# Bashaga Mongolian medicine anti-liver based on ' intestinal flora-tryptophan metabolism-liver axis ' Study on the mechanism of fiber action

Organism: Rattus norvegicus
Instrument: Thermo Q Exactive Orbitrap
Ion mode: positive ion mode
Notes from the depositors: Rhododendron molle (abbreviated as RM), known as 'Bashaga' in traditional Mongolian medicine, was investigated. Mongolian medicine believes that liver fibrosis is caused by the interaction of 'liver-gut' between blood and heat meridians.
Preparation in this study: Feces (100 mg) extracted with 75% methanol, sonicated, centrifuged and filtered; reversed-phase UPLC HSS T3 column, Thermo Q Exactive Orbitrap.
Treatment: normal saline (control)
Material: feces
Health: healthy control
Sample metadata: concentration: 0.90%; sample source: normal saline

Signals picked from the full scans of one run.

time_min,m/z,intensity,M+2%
6.57,409.347,1.9e6,-
6.57,326.378,1.8e6,-
6.57,251.128,9.4e5,-
6.57,445.368,8.5e5,-
6.57,268.115,4.5e5,-
6.57,260.129,3.4e5,-
6.57,391.336,2.9e5,-
6.57,269.115,2.1e5,-
6.57,265.180,1.6e5,-
6.57,130.164,1.4e5,-
6.60,325.237,1.1e6,-
6.60,307.227,3.2e5,-
6.60,309.243,2.2e5,-
6.64,353.269,1.3e6,-
6.64,393.262,6.4e5,-
6.64,455.316,5.9e5,-
6.64,551.360,4.2e5,-
6.64,277.180,3.6e5,-
6.64,300.326,3.4e5,-
6.64,661.405,2.0e5,-
6.64,261.222,2.0e5,-
6.64,335.258,1.5e5,-
6.68,544.340,1.8e6,-
6.68,309.206,8.7e5,-
6.68,415.188,6.9e5,-
6.68,431.316,4.0e5,-
6.68,568.340,3.3e5,-
6.68,591.335,3.0e5,-
6.68,200.230,2.9e5,-
6.68,427.208,2.7e5,-
6.68,427.285,2.4e5,-
6.68,413.305,1.9e5,-
6.68,495.309,1.8e5,-
6.68,515.297,1.4e5,-
6.68,319.227,1.4e5,-
6.68,513.319,1.3e5,-
6.68,735.793,1.1e5,-
6.68,421.319,1.1e5,-
6.68,123.044,1.1e5,-
6.71,439.357,5.8e5,-
6.71,688.448,3.9e5,-
6.71,837.408,1.3e5,-
6.71,109.516,1.1e5,-
6.75,582.343,1.2e6,-
6.75,316.321,7.6e5,-
6.75,170.097,6.0e5,-
6.75,457.368,5.3e5,-
6.75,436.282,3.0e5,-
6.75,395.331,2.5e5,-
6.75,323.128,2.1e5,-
6.75,469.331,1.4e5,-
6.75,170.470,1.2e5,-
6.79,215.180,2.0e6,-
6.79,321.258,2.0e6,-
6.79,243.211,1.7e6,-
6.79,490.246,1.5e6,-
6.79,195.138,1.3e6,-
6.79,229.195,1.2e6,-
6.79,415.282,1.0e6,-
6.79,189.164,9.7e5,-
6.79,175.148,9.6e5,-
6.79,221.154,9.4e5,-
6.79,257.154,9.2e5,-
6.79,247.169,8.1e5,-
6.79,135.117,7.5e5,-
6.79,203.180,7.2e5,-
6.79,147.117,7.1e5,-
6.79,161.133,7.0e5,-
6.79,275.201,6.9e5,-
6.79,201.164,6.2e5,-
6.79,181.122,5.1e5,-
6.79,263.201,5.0e5,-
6.79,261.185,4.9e5,-
6.79,207.138,4.7e5,-
6.79,149.133,4.7e5,-
6.79,133.101,4.5e5,-
6.79,411.361,4.5e5,-
6.79,121.102,4.1e5,-
6.79,167.107,3.8e5,-
6.79,248.149,3.7e5,-
6.79,119.086,3.5e5,-
6.79,301.216,3.5e5,-
6.79,163.148,3.4e5,-
6.79,239.143,3.4e5,-
6.79,159.117,3.1e5,-
6.79,187.148,2.7e5,-
6.79,131.086,2.6e5,-
6.79,193.123,2.5e5,-
6.79,566.348,2.5e5,-
6.79,145.101,2.4e5,-
6.79,177.128,2.4e5,-
6.79,217.195,2.2e5,-
6.79,105.070,2.1e5,-
6.79,241.195,2.0e5,-
6.79,289.216,1.9e5,-
6.79,155.107,1.9e5,-
6.79,169.123,1.9e5,-
6.79,273.185,1.9e5,-
6.79,237.185,1.8e5,-
6.79,163.112,1.5e5,-
6.82,124.087,2.1e6,-
6.82,146.060,1.6e6,-
6.82,604.325,1.2e6,-
6.82,192.066,1.1e6,-
6.82,529.272,1.0e6,-
6.82,291.196,8.2e5,-
6.82,528.264,4.2e5,-
6.82,529.250,3.9e5,-
6.82,111.969,3.3e5,-
6.82,174.055,2.6e5,-
6.82,223.169,2.0e5,-
6.82,179.986,1.8e5,-
6.82,213.983,1.8e5,-
6.82,280.163,1.3e5,-
6.86,408.311,2.0e6,-
6.86,351.253,1.7e6,-
6.86,298.311,1.7e6,-
6.86,371.241,7.2e5,-
6.86,331.248,6.2e5,-
6.86,564.332,5.8e5,-
6.86,671.368,2.4e5,-
6.86,546.322,2.1e5,-
6.86,358.331,1.9e5,-
6.86,128.050,1.7e5,-
6.86,219.138,1.5e5,-
6.86,100.012,1.3e5,-
6.86,405.315,1.2e5,-
6.89,427.358,2.0e6,-
6.89,423.326,1.2e6,-
6.89,409.347,1.2e6,-
6.89,277.216,1.0e6,-
6.89,337.253,9.8e5,-
6.89,542.321,8.0e5,-
6.89,415.188,6.1e5,-
6.89,426.358,5.5e5,-
6.89,299.258,3.7e5,-
6.89,832.454,3.3e5,-
6.89,605.313,3.1e5,-
6.89,281.248,2.8e5,-
6.89,443.316,2.4e5,-
6.89,302.186,2.2e5,-
6.89,665.460,1.8e5,-
6.89,471.310,1.1e5,-
6.89,237.149,1.0e5,-
6.93,149.096,1.8e6,-
6.93,263.164,9.8e5,-
6.93,427.321,4.7e5,-
6.93,205.159,1.0e5,-
6.97,293.211,7.5e5,-
6.97,437.342,7.4e5,-
6.97,342.337,7.2e5,-
6.97,455.352,5.9e5,-
6.97,441.373,4.4e5,-
6.97,424.282,3.4e5,-
7.00,167.013,1.1e6,-
7.00,313.274,1.1e6,-
7.00,498.328,1.0e6,-
7.00,391.246,8.9e5,-
7.00,670.364,8.0e5,-
7.00,689.401,5.1e5,-
7.00,415.321,4.0e5,-
7.00,200.245,3.3e5,-
7.00,125.987,3.3e5,-
7.00,455.316,3.0e5,-
7.00,284.331,3.0e5,-
7.00,526.302,2.9e5,-
7.00,311.222,2.6e5,-
7.00,452.277,2.6e5,-
7.00,108.023,2.6e5,-
7.00,130.154,2.2e5,-
7.00,201.235,1.9e5,-
7.00,675.320,1.7e5,-
7.00,758.453,1.4e5,-
7.00,412.254,1.3e5,-
7.00,612.323,1.2e5,-
7.00,711.383,1.2e5,-
7.00,123.049,1.2e5,-
7.00,475.342,1.1e5,-
7.04,394.278,1.8e6,-
7.04,439.321,1.1e6,-
7.04,493.293,1.0e6,-
7.04,511.304,7.6e5,-
7.04,475.283,5.7e5,-
7.04,200.228,5.4e5,-
7.04,411.326,4.9e5,-
7.04,417.297,4.0e5,-
7.04,393.315,2.9e5,-
7.04,533.285,2.8e5,-
7.04,197.096,2.6e5,-
7.04,195.081,2.6e5,-
7.04,209.096,2.5e5,-
7.04,148.133,2.1e5,-
7.04,364.233,1.6e5,-
7.04,470.276,1.6e5,-
7.04,225.030,1.5e5,-
7.04,437.305,1.4e5,-
7.04,545.323,1.2e5,-
7.04,243.003,1.2e5,-
7.04,340.293,1.2e5,-
7.04,208.040,1.2e5,-
